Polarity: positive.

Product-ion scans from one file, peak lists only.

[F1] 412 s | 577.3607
strong (>30%): 441.2357 577.3610
medium (5-30%): 351.1202 396.1776

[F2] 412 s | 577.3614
strong (>30%): 441.2360 577.3616
medium (5-30%): 351.1203 396.1781

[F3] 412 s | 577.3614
strong (>30%): 441.2358 577.3613
medium (5-30%): 351.1205 396.1780

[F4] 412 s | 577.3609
strong (>30%): 441.2357 577.3613
medium (5-30%): 351.1201 396.1780

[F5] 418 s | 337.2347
strong (>30%): 201.0524 337.2350

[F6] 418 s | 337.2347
strong (>30%): 201.0523 337.2350
weak (<5%): 277.2136

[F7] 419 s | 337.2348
strong (>30%): 201.0525 337.2350
weak (<5%): 277.2141

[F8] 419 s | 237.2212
strong (>30%): 219.2108 237.2213

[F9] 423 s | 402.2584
strong (>30%): 402.2584

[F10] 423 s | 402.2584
strong (>30%): 402.2586

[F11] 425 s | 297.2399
strong (>30%): 297.2400

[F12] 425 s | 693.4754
strong (>30%): 693.4755

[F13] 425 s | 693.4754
strong (>30%): 693.4761

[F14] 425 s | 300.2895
strong (>30%): 300.2895

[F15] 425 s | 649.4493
strong (>30%): 605.4232 606.4265 649.4493
medium (5-30%): 300.2895 607.4293
weak (<5%): 301.2930

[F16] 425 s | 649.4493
strong (>30%): 649.4496

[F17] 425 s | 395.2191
strong (>30%): 259.0942
medium (5-30%): 395.2182

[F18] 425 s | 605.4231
strong (>30%): 605.4236

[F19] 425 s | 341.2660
strong (>30%): 341.2661

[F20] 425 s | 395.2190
strong (>30%): 341.2661 395.2190
medium (5-30%): 342.2694

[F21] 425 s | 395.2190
strong (>30%): 259.0941
medium (5-30%): 395.2178

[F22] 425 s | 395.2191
strong (>30%): 259.0942 395.2183

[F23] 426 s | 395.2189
strong (>30%): 259.0942
medium (5-30%): 395.2184

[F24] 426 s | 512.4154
strong (>30%): 512.4155

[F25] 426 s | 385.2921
strong (>30%): 385.2922

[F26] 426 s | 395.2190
strong (>30%): 259.0941
medium (5-30%): 395.2179

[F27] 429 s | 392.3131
strong (>30%): 392.3131

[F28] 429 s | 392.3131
strong (>30%): 392.3134

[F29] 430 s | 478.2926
strong (>30%): 342.1673 478.2920
medium (5-30%): 297.1096

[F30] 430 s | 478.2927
strong (>30%): 478.2928

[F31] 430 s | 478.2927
strong (>30%): 342.1674 478.2923
medium (5-30%): 297.1096

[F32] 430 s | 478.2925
strong (>30%): 342.1674 478.2921
medium (5-30%): 297.1096

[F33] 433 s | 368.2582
strong (>30%): 368.2582

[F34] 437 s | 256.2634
strong (>30%): 256.2635

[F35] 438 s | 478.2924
strong (>30%): 342.1674 478.2912
medium (5-30%): 297.1097

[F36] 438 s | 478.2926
strong (>30%): 478.2926

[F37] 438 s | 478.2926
strong (>30%): 342.1675 478.2919
medium (5-30%): 297.1096

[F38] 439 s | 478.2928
strong (>30%): 342.1676 478.2920
medium (5-30%): 297.1098

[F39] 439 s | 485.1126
strong (>30%): 485.1129

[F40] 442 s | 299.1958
strong (>30%): 299.1957

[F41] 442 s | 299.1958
strong (>30%): 299.1958

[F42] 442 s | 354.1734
strong (>30%): 90.9767 237.2214 255.2320 323.2193 345.2013 350.1777 352.1780 354.1734
medium (5-30%): 140.0683 158.9643 215.9843 226.9516 238.2247 256.2353 324.2227 346.2047 348.1825 351.1810
weak (<5%): 217.9795 328.3210

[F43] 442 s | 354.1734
strong (>30%): 191.0010 313.1469 331.1575
medium (5-30%): 187.0062 205.0168

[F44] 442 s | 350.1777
strong (>30%): 309.1511 327.1617
medium (5-30%): 305.1199 307.1355 350.1780
weak (<5%): 72.9372 325.1458

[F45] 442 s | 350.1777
strong (>30%): 309.1510 327.1616
medium (5-30%): 307.1355 350.1779

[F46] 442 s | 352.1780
strong (>30%): 90.9767 237.2214 255.2320 323.2193 345.2013 350.1777 352.1780
medium (5-30%): 80.9480 140.0683 158.9643 172.9565 174.9570 215.9843 226.9516 238.2247 256.2353 324.2227 346.2047 348.1825
weak (<5%): 174.9535 176.9528 328.3210

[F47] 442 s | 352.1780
strong (>30%): 189.0056 311.1516 329.1621 329.3233
medium (5-30%): 93.0367 185.0107 203.0213

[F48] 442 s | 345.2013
strong (>30%): 217.0813 231.0969 345.2018
weak (<5%): 299.1960

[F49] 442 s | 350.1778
strong (>30%): 309.1513 327.1620
medium (5-30%): 305.1201 307.1357 350.1777
weak (<5%): 72.9372 325.1464

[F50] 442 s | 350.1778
strong (>30%): 309.1513 327.1619
medium (5-30%): 307.1357 350.1775

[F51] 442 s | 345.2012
strong (>30%): 217.0813 231.0969 345.2018
weak (<5%): 299.1957

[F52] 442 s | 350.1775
strong (>30%): 90.9767 172.9565 237.2214 255.2319 323.2192 350.1777
medium (5-30%): 80.9479 82.9450 140.0683 158.9642 174.9535 174.9570 213.9830 215.9835 226.9515 238.2247 256.2352 324.2227 345.2011 348.1823
weak (<5%): 176.9528 217.9795

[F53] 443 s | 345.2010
strong (>30%): 217.0812 231.0968 345.2016
weak (<5%): 299.1960

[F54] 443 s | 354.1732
strong (>30%): 191.0010 313.1468 331.1576
medium (5-30%): 176.9855 187.0061 201.0217 205.0167 311.1312 354.1729

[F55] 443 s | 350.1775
strong (>30%): 309.1510 327.1616
medium (5-30%): 305.1197 307.1353 350.1775
weak (<5%): 325.1455

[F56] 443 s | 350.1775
strong (>30%): 309.1510 327.1616
medium (5-30%): 307.1353 350.1778

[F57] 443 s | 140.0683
strong (>30%): 90.9767
medium (5-30%): 80.9480 140.0683

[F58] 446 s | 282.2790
strong (>30%): 282.2791

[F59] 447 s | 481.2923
strong (>30%): 481.2924
medium (5-30%): 355.2242

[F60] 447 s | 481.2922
strong (>30%): 481.2922

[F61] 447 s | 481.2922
strong (>30%): 481.2921
medium (5-30%): 355.2240

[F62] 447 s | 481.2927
strong (>30%): 481.2928
medium (5-30%): 355.2245

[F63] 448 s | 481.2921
strong (>30%): 481.2923
medium (5-30%): 355.2241
